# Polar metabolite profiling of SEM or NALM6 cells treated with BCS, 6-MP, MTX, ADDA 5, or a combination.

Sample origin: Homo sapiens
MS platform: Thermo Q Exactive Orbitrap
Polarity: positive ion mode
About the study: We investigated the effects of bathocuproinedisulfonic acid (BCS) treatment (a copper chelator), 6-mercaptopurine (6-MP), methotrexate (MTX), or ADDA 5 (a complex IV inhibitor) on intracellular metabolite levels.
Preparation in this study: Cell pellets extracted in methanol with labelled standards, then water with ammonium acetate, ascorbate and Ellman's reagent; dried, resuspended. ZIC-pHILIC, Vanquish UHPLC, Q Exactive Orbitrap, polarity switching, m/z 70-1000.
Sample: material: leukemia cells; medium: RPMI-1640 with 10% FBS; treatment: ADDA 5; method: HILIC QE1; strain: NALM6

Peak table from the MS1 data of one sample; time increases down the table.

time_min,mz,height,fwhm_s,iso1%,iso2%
9.68,112.095,1.2e5,104,-,-
9.68,338.156,1.2e5,58,-,-
9.68,151.086,1.2e5,97,-,-
9.68,169.060,1.0e5,47,-,-
9.68,124.039,1.0e5,57,-,-
9.68,467.114,9.5e4,11,-,-
9.68,274.103,9.4e4,32,-,-
9.68,174.076,9.2e4,24,-,-
9.68,330.336,8.9e4,6,-,-
9.68,117.066,8.8e4,49,-,-
9.68,150.026,7.8e4,15,-,-
9.70,100.112,4.9e5,60,-,-
9.70,114.091,4.4e5,57,-,-
9.70,518.256,4.1e5,32,-,-
9.70,435.219,3.0e5,32,-,-
9.70,306.081,2.6e5,18,-,-
9.70,320.061,2.6e5,76,-,-
9.70,444.379,2.5e5,29,-,-
9.70,371.129,2.2e5,15,-,-
9.70,230.027,2.1e5,40,-,-
9.70,195.122,2.0e5,45,-,-
9.70,386.162,1.9e5,32,-,-
9.70,370.167,1.9e5,31,-,-
9.70,131.118,1.8e5,34,-,-
9.70,377.082,1.5e5,48,-,-
9.70,138.091,1.2e5,41,-,-
9.70,548.227,1.0e5,28,-,-
9.70,72.081,1.0e5,63,-,-
9.70,198.148,1.0e5,50,-,-
9.70,87.092,9.8e4,13,-,-
9.70,199.144,9.8e4,66,-,-
9.70,397.164,9.7e4,41,-,-
9.70,172.024,7.6e4,19,-,-
9.73,313.124,2.6e5,11,-,-
9.73,295.077,1.9e5,18,-,-
9.73,387.102,1.9e5,21,-,-
9.73,452.103,1.4e5,19,-,-
9.73,300.069,1.1e5,23,-,-
9.73,522.251,1.1e5,29,-,-
9.73,258.071,9.8e4,21,-,-
9.73,248.087,9.6e4,13,-,-
9.73,301.066,7.4e4,10,-,-
9.76,85.076,8.3e4,29,-,-
9.76,213.159,6.1e4,13,-,-
9.78,179.092,4.8e5,45,-,-
9.78,364.098,3.6e5,19,-,-
9.78,196.119,3.4e5,149,-,-
9.78,197.092,1.6e5,63,-,-
9.78,433.108,1.3e5,21,-,-
9.78,394.097,1.3e5,15,-,-
9.78,196.006,1.0e5,44,-,-
9.78,388.047,1.0e5,16,-,-
9.78,436.222,9.7e4,23,-,-
9.78,406.097,8.9e4,13,-,-
9.81,280.066,1.2e5,42,-,-
9.81,201.050,7.6e4,21,-,-
9.84,151.050,6.3e4,47,-,-
9.84,163.079,6.3e4,8,-,-
9.87,461.357,2.1e5,42,-,-
9.87,137.071,1.6e5,87,-,-
9.87,449.090,9.0e4,21,-,-
9.87,147.091,7.1e4,109,-,-
9.87,118.065,6.7e4,18,-,-
9.89,489.084,6.6e5,13,19,-
9.89,484.129,4.4e5,16,-,-
9.89,467.101,1.5e5,10,-,-
9.89,228.050,1.1e5,19,-,-
9.89,282.132,1.0e5,70,-,-
9.89,270.147,9.5e4,26,-,-
9.89,452.245,8.5e4,19,-,-
9.89,250.055,7.9e4,10,-,-
9.89,680.478,7.6e4,10,-,-
9.89,206.113,7.6e4,16,-,-
9.89,189.196,7.5e4,19,-,-
9.89,212.164,6.5e4,13,-,-
9.89,279.082,6.3e4,8,-,-
9.89,186.095,5.9e4,11,-,-
9.92,124.095,3.3e5,24,-,-
9.92,329.061,2.4e5,16,-,-
9.92,346.087,1.0e5,23,-,-
9.92,433.330,8.7e4,34,-,-
9.92,393.290,7.6e4,73,-,-
9.92,100.039,7.2e4,37,-,-
9.92,160.096,6.6e4,78,-,-
9.92,330.336,6.6e4,13,-,-
9.92,363.103,6.5e4,20,-,-
9.92,178.159,6.1e4,32,-,-
9.95,123.079,4.4e5,7,-,-
9.95,438.220,2.6e5,20,-,-
9.95,362.069,2.6e5,47,-,-
9.95,178.122,2.1e5,131,-,-
9.95,519.259,1.7e5,52,-,-
9.95,410.373,1.5e5,41,-,-
9.95,503.229,1.3e5,58,-,-
9.95,90.091,1.0e5,75,-,-
9.95,289.066,9.6e4,36,-,-
9.95,237.163,9.2e4,45,-,-
9.95,152.047,8.8e4,13,-,-
9.95,234.148,8.0e4,52,-,-
9.95,346.075,7.9e4,16,-,-
